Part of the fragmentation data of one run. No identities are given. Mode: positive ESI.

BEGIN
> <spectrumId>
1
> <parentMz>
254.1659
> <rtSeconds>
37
# mz int
195.111 1000
167.119 183
194.129 171
125.070 166
98.063 133
122.095 94
168.126 91
220.112 89
120.085 69
111.073 64
127.068 62
139.125 57
110.074 52
112.090 49
154.076 49
196.131 45
123.104 44
209.094 40
END

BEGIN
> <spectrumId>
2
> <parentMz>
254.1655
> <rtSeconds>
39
# mz int
195.113 1000
167.120 274
98.057 121
196.119 108
254.166 106
168.118 103
97.069 88
122.097 67
166.066 67
125.074 60
138.097 60
186.017 60
150.073 56
237.129 54
70.064 50
179.144 50
209.132 50
224.188 47
END

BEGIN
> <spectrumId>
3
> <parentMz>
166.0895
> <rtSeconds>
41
# mz int
103.055 1000
120.081 616
105.047 148
93.071 135
95.051 113
104.058 108
91.057 103
106.046 56
79.053 55
77.037 51
117.070 45
92.055 42
121.093 39
END

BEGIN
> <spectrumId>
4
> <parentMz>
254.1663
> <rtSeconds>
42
# mz int
195.113 1000
167.119 184
166.132 73
97.075 69
165.066 69
70.058 67
110.074 67
194.116 59
197.114 59
196.110 57
150.091 51
234.951 51
168.121 49
225.152 48
208.137 40
END

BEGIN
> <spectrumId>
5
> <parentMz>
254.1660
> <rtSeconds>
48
# mz int
195.113 1000
167.118 143
196.121 133
125.072 104
98.057 100
194.130 60
154.075 50
164.084 49
80.047 47
168.117 46
108.084 44
120.089 44
97.075 42
99.063 41
128.986 40
161.028 37
112.090 35
149.109 34
END

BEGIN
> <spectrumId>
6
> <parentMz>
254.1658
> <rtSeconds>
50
# mz int
195.111 1000
167.117 463
196.114 235
125.070 222
98.057 143
194.129 134
166.127 78
254.170 78
168.130 76
93.048 69
154.076 63
198.126 63
183.910 61
165.111 59
121.076 55
198.935 55
196.006 52
197.126 46
END

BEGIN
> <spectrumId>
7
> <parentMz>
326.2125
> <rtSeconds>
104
# mz int
213.124 1000
116.074 218
214.132 113
127.039 79
70.065 76
156.074 74
122.039 72
230.115 72
111.120 67
179.068 67
215.126 62
197.105 58
172.041 56
98.057 53
256.145 53
173.088 51
180.053 51
275.091 51
END

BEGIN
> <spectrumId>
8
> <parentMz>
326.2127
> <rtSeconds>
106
# mz int
213.124 1000
70.064 445
214.124 157
122.032 77
86.096 75
98.057 67
172.058 63
180.144 61
117.077 60
192.055 58
120.062 56
116.076 54
219.130 54
238.132 54
110.075 50
112.076 50
199.106 50
195.070 46
END

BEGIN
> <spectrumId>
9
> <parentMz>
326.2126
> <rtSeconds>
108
# mz int
213.124 1000
116.071 214
70.066 188
214.132 186
86.097 68
190.033 65
84.042 60
95.082 55
276.132 55
98.063 54
146.023 54
220.141 54
303.165 54
83.058 51
139.050 49
183.142 49
117.077 46
104.054 45
END

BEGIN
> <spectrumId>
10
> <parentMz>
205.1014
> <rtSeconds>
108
# mz int
146.062 1000
118.065 771
143.074 526
144.083 411
117.059 317
147.062 306
115.058 300
91.055 286
188.077 214
130.064 203
132.081 194
116.057 131
142.069 129
119.075 126
96.066 111
159.091 106
133.043 91
105.071 89
END

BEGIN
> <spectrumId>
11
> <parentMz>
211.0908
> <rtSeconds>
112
# mz int
168.070 1000
211.087 764
183.092 577
196.064 276
169.071 195
197.068 103
184.096 75
181.075 56
70.064 33
END

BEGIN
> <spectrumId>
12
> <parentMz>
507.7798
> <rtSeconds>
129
# mz int
314.172 1000
217.119 905
363.176 332
474.209 329
266.125 282
318.162 222
328.182 184
315.171 181
346.154 181
181.096 176
345.168 175
473.231 175
446.216 170
155.096 165
476.256 165
235.118 159
300.145 151
296.159 147
END

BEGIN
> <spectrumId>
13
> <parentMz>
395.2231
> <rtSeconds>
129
# mz int
266.125 1000
110.071 868
249.100 720
155.092 667
217.122 437
345.168 261
199.111 201
267.126 198
322.171 198
245.116 195
70.066 173
156.093 170
328.148 167
248.110 164
176.087 154
227.092 132
167.112 126
211.140 123
END

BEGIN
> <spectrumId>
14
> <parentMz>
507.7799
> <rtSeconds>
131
# mz int
217.120 1000
314.173 841
266.129 588
474.217 423
363.180 351
155.094 346
235.121 276
345.176 249
110.074 234
346.159 225
191.085 212
328.180 187
249.100 180
208.111 178
181.099 177
475.217 175
473.225 156
237.117 146
END

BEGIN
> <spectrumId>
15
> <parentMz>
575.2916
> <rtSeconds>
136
# mz int
245.128 1000
428.209 800
217.134 607
331.168 407
429.216 269
447.258 225
234.112 218
216.097 204
244.139 185
530.305 175
314.139 167
304.204 164
341.172 160
226.122 153
313.140 153
183.151 142
223.054 142
116.073 135
END

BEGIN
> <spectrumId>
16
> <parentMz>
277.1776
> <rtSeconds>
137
# mz int
183.150 1000
70.065 659
147.077 614
211.145 382
227.101 368
169.133 359
86.098 353
130.052 269
184.150 234
244.140 209
264.209 193
87.098 170
100.074 131
137.072 119
197.127 115
98.059 113
194.122 111
170.132 97
END

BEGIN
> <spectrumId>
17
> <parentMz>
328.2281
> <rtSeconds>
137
# mz int
215.142 1000
216.144 209
208.110 189
169.132 187
229.148 151
230.162 116
227.127 87
70.066 80
139.125 67
129.059 64
212.148 64
264.154 62
192.029 60
211.115 60
86.094 58
146.028 56
218.093 56
156.101 53
END

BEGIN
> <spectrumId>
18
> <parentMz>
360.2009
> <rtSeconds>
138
# mz int
229.153 1000
70.064 378
181.095 188
247.137 103
86.094 99
104.058 93
152.082 93
245.207 83
167.078 81
120.079 74
143.100 74
183.142 74
185.106 72
178.037 70
227.108 70
358.191 68
110.075 66
224.943 62
END

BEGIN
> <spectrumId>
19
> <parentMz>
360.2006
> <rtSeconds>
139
# mz int
229.157 1000
230.161 151
86.094 117
263.139 89
183.147 88
104.055 80
201.108 74
70.066 70
116.073 63
306.148 44
211.151 42
217.135 42
123.112 38
231.026 37
231.152 37
END

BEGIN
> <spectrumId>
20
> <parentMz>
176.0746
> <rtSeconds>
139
# mz int
159.069 1000
130.068 325
176.073 207
158.059 158
160.070 128
120.045 96
103.056 93
105.045 45
134.064 37
118.066 35
116.051 31
END

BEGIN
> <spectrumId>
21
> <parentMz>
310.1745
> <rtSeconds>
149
# mz int
244.168 1000
217.135 792
147.114 379
70.067 334
120.081 316
245.165 223
226.154 207
300.174 199
130.091 166
125.072 165
129.102 140
84.081 126
181.096 108
218.140 94
209.130 86
115.088 85
104.052 77
301.187 67
END

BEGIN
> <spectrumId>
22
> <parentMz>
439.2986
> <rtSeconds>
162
# mz int
183.151 1000
211.146 989
229.157 227
326.207 149
116.072 146
212.150 115
86.096 113
184.154 112
70.066 50
98.061 45
255.174 30
END

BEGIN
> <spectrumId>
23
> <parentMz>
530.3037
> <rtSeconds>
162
# mz int
229.155 1000
155.082 473
286.178 370
383.225 250
217.139 193
393.210 136
127.085 102
230.161 102
384.233 87
530.298 79
302.152 68
269.151 66
284.143 62
337.226 60
245.137 54
252.142 51
166.091 45
132.101 42
END

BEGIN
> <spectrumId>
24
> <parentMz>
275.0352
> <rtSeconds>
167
# mz int
275.033 1000
155.997 124
207.035 94
123.016 89
99.012 78
218.112 78
230.047 74
242.060 72
217.050 68
112.015 65
114.969 63
125.015 63
128.987 63
241.053 63
121.076 61
134.073 59
200.097 57
139.036 54
END

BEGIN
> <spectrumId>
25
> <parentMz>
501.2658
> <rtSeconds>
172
# mz int
230.116 1000
213.087 434
155.081 419
337.223 302
245.126 231
217.137 225
183.149 223
70.066 199
136.078 188
252.141 181
240.174 180
229.103 179
233.130 171
261.127 158
231.119 142
365.219 111
329.187 83
485.295 76
END

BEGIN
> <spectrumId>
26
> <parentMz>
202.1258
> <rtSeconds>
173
# mz int
159.069 1000
202.124 580
160.073 355
158.059 243
162.058 107
172.076 97
175.057 89
130.064 66
121.049 62
155.060 62
93.055 60
161.046 56
186.061 43
116.052 41
END

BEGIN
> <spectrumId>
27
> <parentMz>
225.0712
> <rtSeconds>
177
# mz int
179.063 1000
207.057 621
180.065 195
181.073 151
153.041 123
152.053 107
171.065 100
208.055 93
166.058 70
130.060 67
154.156 67
178.037 67
197.075 65
95.051 58
170.049 53
193.072 47
136.022 44
END

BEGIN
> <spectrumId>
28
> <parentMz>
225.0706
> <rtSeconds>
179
# mz int
179.061 1000
207.058 275
208.049 119
152.048 105
196.078 73
180.060 66
120.041 59
210.124 53
211.081 51
126.975 46
178.953 46
166.955 44
192.975 42
134.015 40
181.078 40
83.081 39
171.056 37
END

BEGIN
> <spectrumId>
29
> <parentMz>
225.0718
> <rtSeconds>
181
# mz int
179.062 1000
207.054 439
180.064 179
197.069 92
152.050 90
181.072 90
208.059 90
206.027 58
130.038 53
131.036 49
159.069 46
169.078 43
153.054 41
170.067 34
172.083 32
END

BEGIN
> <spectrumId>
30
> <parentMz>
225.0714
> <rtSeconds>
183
# mz int
179.059 1000
207.057 524
208.061 112
153.043 69
178.028 69
152.058 60
102.035 52
197.078 48
206.064 47
120.043 43
128.054 43
130.038 42
209.055 42
180.062 40
182.074 40
210.073 36
196.086 34
117.070 33
END

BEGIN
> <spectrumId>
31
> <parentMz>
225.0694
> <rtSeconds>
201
# mz int
179.059 1000
207.059 420
180.063 176
225.070 176
197.072 99
198.087 96
152.047 85
171.058 80
209.068 77
205.005 59
170.066 50
178.038 48
153.046 35
END

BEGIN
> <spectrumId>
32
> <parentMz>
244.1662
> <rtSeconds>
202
# mz int
159.069 1000
172.076 409
184.076 385
242.147 263
154.061 188
212.111 183
162.055 160
186.052 160
197.088 155
182.083 150
160.088 146
210.090 146
161.086 127
95.051 117
146.066 113
198.127 103
120.083 99
216.112 99
END

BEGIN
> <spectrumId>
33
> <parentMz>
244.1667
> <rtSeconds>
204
# mz int
244.169 1000
159.072 272
158.054 146
156.078 113
229.102 100
162.054 97
173.089 97
216.103 94
188.110 78
144.086 76
146.061 76
186.093 76
184.087 73
183.069 70
172.072 67
174.091 67
147.070 65
242.164 65
END

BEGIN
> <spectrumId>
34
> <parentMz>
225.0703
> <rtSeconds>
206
# mz int
179.061 1000
207.056 433
180.064 186
225.068 131
197.071 105
152.051 76
208.058 46
170.060 40
171.060 39
END

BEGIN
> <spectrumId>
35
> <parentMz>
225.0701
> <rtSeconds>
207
# mz int
179.061 1000
207.056 279
180.064 108
208.057 68
152.048 60
153.043 46
197.069 42
170.063 33
END

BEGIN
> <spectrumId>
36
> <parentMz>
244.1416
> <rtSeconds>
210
# mz int
159.067 1000
184.075 414
172.070 294
130.066 223
158.056 146
186.082 146
146.060 143
162.052 115
173.076 110
160.072 107
185.085 102
167.103 97
242.162 95
175.060 92
212.110 82
128.047 77
134.064 74
144.039 74
END

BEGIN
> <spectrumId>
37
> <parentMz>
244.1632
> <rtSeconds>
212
# mz int
159.068 1000
172.078 444
186.061 350
184.073 318
174.054 309
202.083 256
160.076 229
185.084 197
188.069 188
175.061 179
213.101 179
130.068 157
180.170 152
242.160 152
79.058 139
173.080 139
224.111 139
215.073 130
END

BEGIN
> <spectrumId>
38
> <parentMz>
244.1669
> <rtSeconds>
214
# mz int
244.171 1000
159.068 497
185.085 283
172.082 250
184.074 237
160.077 127
129.081 77
186.090 68
242.140 66
147.069 64
138.127 59
144.047 59
156.077 46
161.070 46
173.080 46
168.085 44
175.065 44
198.091 44
END

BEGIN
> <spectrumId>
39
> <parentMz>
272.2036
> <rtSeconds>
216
# mz int
272.201 1000
184.075 542
270.186 473
159.069 397
185.083 205
172.076 138
186.094 99
168.077 84
175.061 75
199.067 48
130.068 42
218.046 41
198.094 39
177.044 38
162.058 37
213.095 36
147.069 32
200.097 31
END

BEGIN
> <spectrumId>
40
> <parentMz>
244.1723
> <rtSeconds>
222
# mz int
244.171 1000
159.069 522
172.078 218
184.077 171
242.157 155
186.089 85
173.082 69
160.068 63
185.080 57
162.062 49
168.084 38
158.061 29
147.075 28
115.045 24
130.061 23
176.070 22
200.079 21
175.070 19
END

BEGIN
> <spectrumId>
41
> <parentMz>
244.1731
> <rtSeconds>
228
# mz int
244.171 1000
159.068 324
172.078 248
175.064 120
242.156 117
184.077 108
160.071 72
185.084 55
158.061 33
173.083 30
198.091 26
199.104 24
146.070 23
163.058 22
174.105 21
170.100 19
240.974 19
188.071 17
END

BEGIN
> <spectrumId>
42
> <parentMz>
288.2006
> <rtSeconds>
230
# mz int
270.186 1000
159.068 619
288.196 526
172.077 231
286.182 192
271.189 172
184.075 171
198.091 156
160.073 112
175.062 83
185.083 78
158.061 62
272.191 48
186.060 44
199.099 44
188.069 40
162.054 39
176.064 35
END

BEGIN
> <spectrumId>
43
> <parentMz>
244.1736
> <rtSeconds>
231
# mz int
244.172 1000
159.069 867
172.076 180
242.160 133
160.072 96
175.065 80
184.073 71
185.082 59
173.080 48
158.063 41
147.066 39
198.091 32
END

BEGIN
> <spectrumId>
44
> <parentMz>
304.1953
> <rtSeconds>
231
# mz int
286.179 1000
159.075 230
302.174 171
175.063 156
184.072 142
287.173 136
174.054 115
188.075 109
304.199 106
198.091 94
268.210 91
163.058 89
230.193 89
240.202 89
261.087 89
172.075 86
160.076 83
284.165 83
END

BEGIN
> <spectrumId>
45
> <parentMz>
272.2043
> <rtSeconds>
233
# mz int
272.201 1000
159.069 594
270.185 573
184.076 368
172.076 315
185.083 238
175.064 115
186.089 102
160.074 80
168.077 65
198.093 58
200.106 44
178.051 38
146.059 31
188.072 29
120.046 25
173.078 25
132.053 24
END

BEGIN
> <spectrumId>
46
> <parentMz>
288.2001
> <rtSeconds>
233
# mz int
288.197 1000
159.069 586
175.063 417
286.179 354
184.077 183
198.092 143
172.077 113
202.085 111
188.068 98
183.067 87
176.070 79
270.193 72
162.055 68
186.067 66
158.060 61
189.073 59
147.068 58
226.120 47
END

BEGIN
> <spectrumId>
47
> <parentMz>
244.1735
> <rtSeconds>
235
# mz int
244.172 1000
159.070 668
184.077 533
242.154 384
172.079 196
185.083 195
160.075 125
186.087 77
198.094 36
168.083 36
175.063 31
158.062 25
146.061 22
173.081 22
END

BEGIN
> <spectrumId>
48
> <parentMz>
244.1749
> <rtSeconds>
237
# mz int
244.172 1000
159.069 537
172.077 200
160.072 54
173.084 43
184.078 26
185.082 23
158.063 18
130.066 18
END

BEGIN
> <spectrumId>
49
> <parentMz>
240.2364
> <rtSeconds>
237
# mz int
184.079 1000
159.066 893
172.077 777
185.082 631
186.092 233
168.066 209
122.004 165
177.044 155
171.115 141
173.087 131
226.091 131
198.082 107
165.976 97
END

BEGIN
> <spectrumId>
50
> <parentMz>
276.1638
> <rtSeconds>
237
# mz int
274.183 1000
175.063 790
276.163 309
188.070 251
176.066 167
172.075 157
191.057 146
159.066 127
202.079 105
160.071 90
162.066 82
163.057 82
105.031 75
130.060 73
147.072 71
214.120 69
146.064 67
118.072 64
END

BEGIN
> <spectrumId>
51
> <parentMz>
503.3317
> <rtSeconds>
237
# mz int
244.169 1000
245.171 365
260.168 307
261.168 107
204.840 48
212.027 48
171.148 38
243.155 38
322.165 38
503.331 38
259.133 34
441.238 34
443.262 34
486.050 34
262.179 33
153.129 31
351.116 31
END

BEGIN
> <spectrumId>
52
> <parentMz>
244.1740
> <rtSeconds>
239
# mz int
159.069 1000
172.077 291
160.071 127
186.058 89
173.082 82
184.077 62
158.058 61
200.072 55
END

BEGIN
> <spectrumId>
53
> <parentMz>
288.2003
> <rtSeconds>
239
# mz int
288.196 1000
159.067 340
286.181 317
175.062 242
184.075 183
188.073 97
172.074 92
162.056 71
158.060 70
270.183 54
185.080 50
183.070 50
176.070 49
200.070 48
174.057 47
212.105 44
202.094 36
173.084 34
END

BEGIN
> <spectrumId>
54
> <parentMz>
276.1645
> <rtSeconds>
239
# mz int
175.063 1000
274.181 722
276.162 327
188.071 275
202.087 200
273.214 188
159.065 186
176.066 108
162.058 94
174.062 92
219.092 92
163.059 85
173.077 85
216.102 82
172.075 78
160.068 75
146.057 71
158.058 71
END

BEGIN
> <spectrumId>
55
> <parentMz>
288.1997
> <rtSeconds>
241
# mz int
288.196 1000
286.180 340
175.063 225
159.068 205
184.073 113
198.091 91
188.071 76
176.072 66
186.067 63
183.066 61
162.055 59
158.064 52
172.080 52
199.088 52
146.057 49
147.069 47
200.091 47
160.069 42
END

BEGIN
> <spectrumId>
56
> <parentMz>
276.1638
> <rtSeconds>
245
# mz int
175.065 1000
274.182 469
159.068 190
276.160 173
188.070 149
202.082 130
176.065 112
172.084 109
178.049 85
162.048 81
130.068 79
242.153 71
174.051 60
186.090 57
258.150 56
215.129 49
173.080 39
189.075 39
END

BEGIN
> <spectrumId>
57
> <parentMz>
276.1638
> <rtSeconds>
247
# mz int
175.064 1000
274.184 803
159.073 364
276.162 298
147.070 244
172.077 236
186.093 188
132.047 167
188.073 131
162.053 117
202.088 111
178.050 109
146.059 107
273.203 96
176.075 94
173.085 78
174.061 72
189.075 66
END

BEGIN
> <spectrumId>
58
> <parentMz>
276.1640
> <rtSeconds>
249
# mz int
175.063 1000
274.180 678
159.068 384
276.160 196
186.093 151
188.071 151
172.077 135
147.069 127
189.081 126
273.210 92
160.071 91
176.057 82
162.056 67
178.061 65
146.063 55
202.085 53
161.078 51
200.109 47
END

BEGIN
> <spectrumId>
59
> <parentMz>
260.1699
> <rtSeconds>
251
# mz int
260.169 1000
175.065 628
147.069 139
188.072 114
176.068 83
146.062 73
189.076 29
END

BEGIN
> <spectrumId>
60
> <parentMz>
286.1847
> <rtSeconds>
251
# mz int
286.181 1000
159.069 542
198.094 518
175.063 346
184.073 344
186.060 272
162.058 257
183.073 256
172.076 223
158.060 220
188.075 143
199.098 126
160.080 110
174.055 103
212.108 100
146.059 94
202.088 82
176.068 81
END

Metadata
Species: Pseudomonas aeruginosa
Acquired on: microTOF LC
This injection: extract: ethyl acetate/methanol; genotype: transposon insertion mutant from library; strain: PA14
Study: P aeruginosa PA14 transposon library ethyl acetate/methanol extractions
